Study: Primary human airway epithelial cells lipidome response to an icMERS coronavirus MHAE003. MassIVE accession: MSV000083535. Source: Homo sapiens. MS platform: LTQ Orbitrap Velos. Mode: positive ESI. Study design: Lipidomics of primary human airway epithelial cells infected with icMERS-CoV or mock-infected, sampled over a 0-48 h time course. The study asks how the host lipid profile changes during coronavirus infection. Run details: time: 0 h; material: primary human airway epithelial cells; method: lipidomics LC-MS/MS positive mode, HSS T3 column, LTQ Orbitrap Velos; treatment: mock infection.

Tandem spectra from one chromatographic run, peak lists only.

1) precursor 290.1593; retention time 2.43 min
m/z (Th)	273.1237	272.0333	255.1571	246.1665	227.1267	169.1078
rel_int	100	4	9	4	20	11

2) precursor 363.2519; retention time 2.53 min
m/z (Th)	346.1296	345.1364	327.2209	321.0123	319.3053	317.1422	303.1870	282.8591	265.1582	249.1656	247.9221	246.9829	149.0258	99.0288
rel_int	11	45	12	5	4	7	7	5	38	4	5	100	21	38

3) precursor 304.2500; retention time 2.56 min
m/z (Th)	288.1080	287.1788	286.2211	263.0499	251.2437	244.3005	232.1105	227.1829	216.0770	205.9915	199.1968	157.1372	137.1025	97.1186
rel_int	13	36	100	15	6	22	17	17	6	9	6	13	5	7

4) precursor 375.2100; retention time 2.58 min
m/z (Th)	372.1275	358.2038	357.1420	356.2477	345.2747	333.9480	333.0705	330.9281	330.2513	329.0831	317.1683	316.1768	315.1226	301.0418	299.1483	294.9179	276.9950	261.9716	256.9077	231.0907	193.1089	186.1294
rel_int	9	49	100	11	12	9	33	22	5	9	7	7	12	7	8	8	42	6	20	15	8	7

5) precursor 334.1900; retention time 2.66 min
m/z (Th)	325.7095	324.9672	317.1848	316.2007	299.1833	298.0769	293.0769	289.2453	287.9908	274.2796	271.2327	257.2071	245.2471	229.1641	174.2254	169.1490	165.1685	115.0841	113.0834	109.1051	99.1023	96.9276
rel_int	11	15	89	100	25	12	8	17	8	8	14	8	16	12	8	11	9	14	7	10	9	8

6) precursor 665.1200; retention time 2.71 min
m/z (Th)	608.3984	553.3308	552.3279	495.2709	429.0378	428.0348	261.0908	232.0820	137.0649	137.0566	136.0615	133.0852	103.9299	101.8702	97.0282
rel_int	10	13	17	8	82	93	8	12	16	11	100	11	8	6	9

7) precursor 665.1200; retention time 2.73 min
m/z (Th)	656.9366	656.1393	653.5157	648.4605	647.4968	646.6536	621.4133	619.5795	609.4767	608.4677	607.3541	567.4079	552.3459	543.1655	542.1594	525.1980	524.1478
rel_int	4	6	7	16	31	11	4	5	48	100	18	5	9	27	15	17	9

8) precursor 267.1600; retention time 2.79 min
m/z (Th)	249.1430	231.1174	225.1920	221.1317	211.0701	209.1191	207.1173	205.2068	203.1389	197.1890	193.1979	183.1525	179.0736	165.0664
rel_int	100	17	5	41	13	5	26	7	7	7	4	6	9	10

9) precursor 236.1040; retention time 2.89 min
m/z (Th)	236.1039	219.1013	178.0622	177.0544	154.1223	150.0311	97.0885
rel_int	100	25	23	1	2	2	15

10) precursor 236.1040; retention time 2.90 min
m/z (Th)	219.7463	219.0799	218.0826	217.1113	154.1380	97.1347
rel_int	5	100	14	9	6	11

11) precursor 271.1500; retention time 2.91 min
m/z (Th)	253.1408	252.1885	235.1661	225.1190	215.0465	211.1047	197.0887	169.0588	167.0848	153.1115	141.0595
rel_int	48	6	15	100	5	6	22	11	5	6	5

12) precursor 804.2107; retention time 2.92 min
m/z (Th)	796.2444	787.4398	786.6847	785.9357	769.4164	768.6700	621.4684	619.6636
rel_int	5	69	34	10	100	5	4	67

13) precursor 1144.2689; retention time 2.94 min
m/z (Th)	1127.2123	1125.4205	1117.3026	1109.3964	1098.6616	1043.8274	961.3386	959.0037	901.2262	775.7034	769.3698	577.3319	385.1277	264.2422
rel_int	71	5	4	100	5	5	29	5	6	5	25	9	8	6

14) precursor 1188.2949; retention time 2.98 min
m/z (Th)	1174.2311	1170.8702	1170.1298	1156.6523	1153.4694	1112.4872	1029.6262	1021.5215	1005.2927	989.8984	966.4470	910.0107	907.5558	866.6403	684.4310	586.6198	483.2073
rel_int	5	10	16	22	100	11	6	6	7	6	9	10	4	5	9	13	5

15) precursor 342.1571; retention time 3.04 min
m/z (Th)	325.1802	324.2815	307.2014	298.1914	297.1719	296.2385	286.1823	281.2055	213.0087
rel_int	100	41	5	5	6	4	6	12	18

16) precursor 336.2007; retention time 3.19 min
m/z (Th)	319.1853	318.2091	304.2284	301.1635	294.3349	261.3077	251.1056	243.2101	233.2411	218.0916	201.0236	195.1640	173.1584	169.0819	139.1176	123.0432	115.1002	113.0465	109.1123	101.0634	99.0533	97.0710
rel_int	78	90	4	35	5	9	83	10	5	5	18	5	6	100	27	30	15	5	8	36	5	10

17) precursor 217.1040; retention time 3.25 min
m/z (Th)	200.1451	199.0578	187.2309	183.1728	182.0072	173.1395	172.2034	171.1531	161.1786	155.0239	153.1172	123.1469	113.1391	98.1026	96.1139	83.0617
rel_int	46	44	56	7	6	32	58	7	10	61	7	6	76	100	18	46

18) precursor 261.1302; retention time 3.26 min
m/z (Th)	244.1754	243.2384	233.2187	229.1887	226.0857	225.0459	217.0720	215.0735	213.2213	203.0730	201.2218	199.0007	198.0496	197.1551	184.1805	183.1277	179.0392	170.1950	169.1130	165.1874	162.0539	155.1305
rel_int	40	100	6	28	14	6	6	5	15	25	14	11	8	7	9	12	7	19	20	18	7	15

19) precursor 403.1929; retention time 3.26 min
m/z (Th)	371.1669	343.2078	329.1566	271.1507	271.1107	269.1350	255.1193	237.1089	213.1090	211.0935	199.0359	197.0777	195.0985	183.0621	181.0829	179.0673	165.0519	151.0724	138.0648	137.0568	125.0206	123.0413
rel_int	6	9	67	11	52	9	79	8	5	44	7	100	37	35	26	12	6	9	10	68	6	82

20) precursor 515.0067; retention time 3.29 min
m/z (Th)	268.9976	186.9946	104.9920
rel_int	54	100	37

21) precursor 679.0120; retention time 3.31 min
m/z (Th)	268.9979	186.9949	104.9921
rel_int	68	100	39

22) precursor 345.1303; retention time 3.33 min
m/z (Th)	345.1289	271.1510	271.0940	262.9813	213.1090	213.0518	199.0360	197.0778	183.0621	179.0675	155.0681	137.0570	123.0413	104.9922
rel_int	100	4	45	5	7	21	5	10	2	2	2	7	9	8

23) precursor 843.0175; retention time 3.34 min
m/z (Th)	825.6328	761.0374	679.0492	597.0336	515.0284
rel_int	9	52	100	7	26

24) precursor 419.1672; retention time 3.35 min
m/z (Th)	419.1657	387.1400	345.1291	287.0883	285.1091	271.0933	255.1187	249.1060	227.0670	213.1082	213.0514	199.0358	197.0775	197.0567	195.0980	186.9946	175.0334	173.0177	137.0568	128.9531	123.0412	104.9920
rel_int	100	6	39	26	3	41	4	3	11	4	45	5	7	3	3	8	8	8	5	4	7	7

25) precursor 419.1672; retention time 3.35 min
m/z (Th)	387.1508	345.1519	337.1463	327.1093	287.0983	285.1285	271.0665	269.0683	255.0211	227.0444	213.0009	211.0318	197.1080	195.0777	153.0172
rel_int	10	100	12	9	29	8	47	9	8	16	33	6	8	4	4

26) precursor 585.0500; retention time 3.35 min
m/z (Th)	339.0389	257.0365	186.9945	175.0336	144.9271	128.9529
rel_int	7	51	6	100	6	13

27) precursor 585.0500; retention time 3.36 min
m/z (Th)	576.2762	568.2532	567.1222	541.1239	525.2937	509.0855	503.0610	421.0264	411.2776	397.2383	369.2680
rel_int	13	4	10	4	4	7	100	26	4	6	7

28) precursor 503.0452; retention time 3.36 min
m/z (Th)	429.2449	415.1700	371.2025	341.1326	311.1821	297.1667	297.1082	271.0939	257.0749	257.0367	255.1182	253.1402	239.1249	239.0679	217.0814	195.0983	181.0833	175.0337	144.9269	133.0855	128.9531	123.0413
rel_int	8	9	20	8	21	7	5	6	7	28	12	17	10	9	8	15	11	100	7	6	14	8

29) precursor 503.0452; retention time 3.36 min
m/z (Th)	485.2420	471.4106	459.2701	429.2696	421.2187	415.2271	371.2463	369.2522	355.1535	341.2789	339.1493	329.2115	313.1428	311.2632	297.1444	287.2316	269.1404	255.1646	253.1744	239.1277	195.1054	181.1013
rel_int	17	9	13	46	47	60	62	10	10	15	100	14	12	34	21	20	11	10	24	37	27	12

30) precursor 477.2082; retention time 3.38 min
m/z (Th)	445.1763	403.1664	345.1298	329.1591	285.1091	271.0934	255.1192	217.0802	213.0510	211.0928	211.0723	199.0352	197.0778	197.0562	195.0979	181.0826	177.1120	137.0570	134.0891	133.0856	128.9535	123.0413
rel_int	6	19	38	7	25	100	22	44	9	10	8	7	20	10	14	11	8	17	8	35	8	21
